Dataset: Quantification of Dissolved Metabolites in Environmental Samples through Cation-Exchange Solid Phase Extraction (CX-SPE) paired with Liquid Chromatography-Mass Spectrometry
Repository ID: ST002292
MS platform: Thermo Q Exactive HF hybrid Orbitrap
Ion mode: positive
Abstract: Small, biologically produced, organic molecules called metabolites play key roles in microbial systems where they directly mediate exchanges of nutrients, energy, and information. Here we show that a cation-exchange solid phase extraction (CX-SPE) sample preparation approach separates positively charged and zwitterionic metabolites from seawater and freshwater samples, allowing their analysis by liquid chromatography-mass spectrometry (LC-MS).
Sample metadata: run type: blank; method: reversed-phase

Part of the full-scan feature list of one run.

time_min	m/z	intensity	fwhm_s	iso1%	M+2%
12.07	406.217	5.4e5	5	31	-
12.11	111.021	4.4e5	2	-	-
12.19	111.021	4.4e5	7	-	-
12.26	382.311	2.7e6	3	25	3
12.26	406.217	2.0e6	3	29	5
12.26	451.275	5.9e5	3	29	7
12.31	284.295	1.7e6	4	19	2
12.32	111.021	5.1e5	4	-	-
12.37	310.311	4.4e5	3	21	-
12.39	111.021	4.5e5	3	-	-
12.53	310.311	2.9e6	6	21	2
12.55	111.021	5.2e5	9	-	-
12.59	437.296	8.8e5	3	26	4
12.59	411.297	5.3e5	3	26	-
12.61	384.327	4.2e5	3	25	-
12.71	338.342	8.2e5	18	23	-
12.71	228.196	6.7e5	4	16	-
12.77	336.326	5.2e5	3	21	-
12.78	110.020	4.2e6	643	-	-
12.81	111.021	5.5e5	16	-	-
12.88	151.035	4.0e5	135	-	-
12.92	123.049	2.1e6	448	-	-
12.92	312.327	1.1e6	5	21	-
12.95	338.342	2.0e6	3	23	3
12.98	124.544	5.2e5	411	-	-
13.02	111.021	5.6e5	11	-	-
13.08	338.342	4.9e7	3	24	3
13.08	250.188	1.6e6	3	29	-
13.08	675.677	7.2e5	2	48	12
13.08	229.675	6.3e5	4	27	-
13.08	321.316	4.1e5	3	23	-
13.08	111.040	3.1e6	535	-	-
13.09	391.285	7.7e5	3	23	-
13.09	149.024	6.6e5	261	-	-
13.11	110.522	4.0e5	555	-	-
13.12	111.021	5.5e5	6	-	-
13.18	364.358	1.3e6	4	26	4
13.32	111.021	6.2e5	10	-	-
13.34	122.547	1.8e7	462	-	-
13.39	111.021	5.9e5	6	-	-
13.46	366.374	8.7e5	3	27	4
13.49	340.358	6.1e5	3	22	-
13.57	366.374	7.6e5	4	24	-
13.62	111.021	6.5e5	12	-	-
13.76	92.038	7.4e5	354	-	-
13.78	111.021	6.6e5	8	-	-
13.87	531.409	7.8e5	3	30	6
13.93	111.021	6.8e5	10	-	-
14.25	536.167	1.0e6	3	37	23
14.28	111.021	7.2e5	30	-	-
14.41	537.536	1.2e6	4	40	9
14.44	198.011	6.8e5	516	-	-
14.60	111.021	7.5e5	9	-	-
14.61	532.440	6.0e6	3	32	5
14.61	515.414	3.3e6	3	32	5
14.61	560.472	1.6e6	3	36	6
14.61	537.396	2.8e6	3	33	5
14.61	614.519	4.5e5	3	40	-
14.63	512.505	1.0e6	5	33	7
14.71	111.021	7.6e5	29	-	-
14.72	610.185	7.7e5	3	46	30
14.77	565.568	1.0e6	4	37	8
14.87	663.455	1.2e6	3	44	10
14.87	680.481	8.9e5	3	47	12
14.87	708.513	5.5e5	3	45	13
14.96	131.534	5.9e5	188	-	-
15.20	111.021	6.7e5	68	-	-
15.21	540.536	8.3e5	5	39	8
15.29	647.460	4.9e5	3	44	10
15.45	171.149	1.2e6	389	9	-
15.50	100.113	4.5e6	495	-	-
15.53	107.050	4.2e5	457	-	-
16.82	144.982	5.9e5	249	-	-
17.77	282.131	5.3e5	120	-	-
17.87	94.066	4.5e5	194	-	-
17.92	276.015	4.3e5	146	-	-
17.95	225.196	2.5e6	208	-	-
17.96	111.092	2.6e7	1	-	-
17.96	114.092	6.0e5	1	-	-
17.97	151.098	4.2e6	1	-	-
17.97	138.103	2.1e6	1	-	-
17.97	165.114	2.1e6	1	7	-
17.97	113.108	2.1e6	2	-	-
17.97	110.020	1.5e6	1	-	-
17.97	190.109	1.1e6	2	-	-
17.97	204.125	4.5e5	1	-	-
